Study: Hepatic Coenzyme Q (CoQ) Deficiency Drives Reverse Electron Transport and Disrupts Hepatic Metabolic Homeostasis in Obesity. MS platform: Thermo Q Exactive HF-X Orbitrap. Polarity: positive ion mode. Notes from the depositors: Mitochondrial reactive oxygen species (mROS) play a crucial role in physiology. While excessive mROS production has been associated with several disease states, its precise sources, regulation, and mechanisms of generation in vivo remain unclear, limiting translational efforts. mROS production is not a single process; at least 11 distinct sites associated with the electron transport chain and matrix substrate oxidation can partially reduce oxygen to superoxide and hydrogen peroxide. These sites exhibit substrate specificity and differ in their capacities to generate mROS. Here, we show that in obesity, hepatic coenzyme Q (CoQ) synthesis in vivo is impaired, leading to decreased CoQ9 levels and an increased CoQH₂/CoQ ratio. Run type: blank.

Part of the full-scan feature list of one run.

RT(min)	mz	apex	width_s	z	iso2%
1.19	277.201	5.1e4	5	-	-
1.21	316.212	1.5e5	7	-	-
1.21	163.076	6.4e4	10	-	-
1.21	293.232	5.2e4	4	-	-
1.21	261.110	4.7e4	7	-	-
1.31	251.186	9.1e4	9	-	-
1.33	97.992	3.0e5	48	-	-
1.33	432.281	2.1e5	15	-	-
1.33	273.167	1.7e5	13	-	-
1.33	172.944	1.4e5	13	-	-
1.33	362.929	1.3e5	19	-	-
1.33	280.926	1.0e5	12	-	-
1.33	321.953	6.1e4	17	-	-
1.33	232.965	5.4e4	14	-	-
1.33	342.961	4.5e4	14	-	-
1.33	298.937	4.5e4	13	-	-
1.33	196.918	4.4e4	13	-	-
1.35	140.002	2.1e7	16	1	1
1.35	217.105	1.1e7	19	1	-
1.35	261.131	7.8e6	15	1	1
1.35	180.979	3.2e6	19	-	-
1.35	305.157	3.2e6	13	1	1
1.35	200.023	3.2e6	15	1	1
1.35	98.976	3.1e6	16	1	-
1.35	297.991	1.4e6	12	1	1
1.35	338.968	1.1e6	15	1	1
1.35	256.965	1.1e6	13	1	-
1.35	349.184	8.8e5	13	1	-
1.35	182.032	6.3e5	18	1	-
1.35	222.005	6.2e5	20	-	-
1.35	165.051	5.9e5	15	1	13
1.35	199.002	4.7e5	36	-	-
1.35	143.995	4.6e5	15	1	-
1.35	255.981	4.0e5	13	-	-
1.35	277.105	3.2e5	75	1	-
1.35	124.025	3.2e5	15	1	-
1.35	296.957	3.2e5	16	1	5
1.35	157.975	3.0e5	17	-	-
1.35	274.975	3.0e5	13	-	-
1.35	112.979	2.6e5	16	-	-
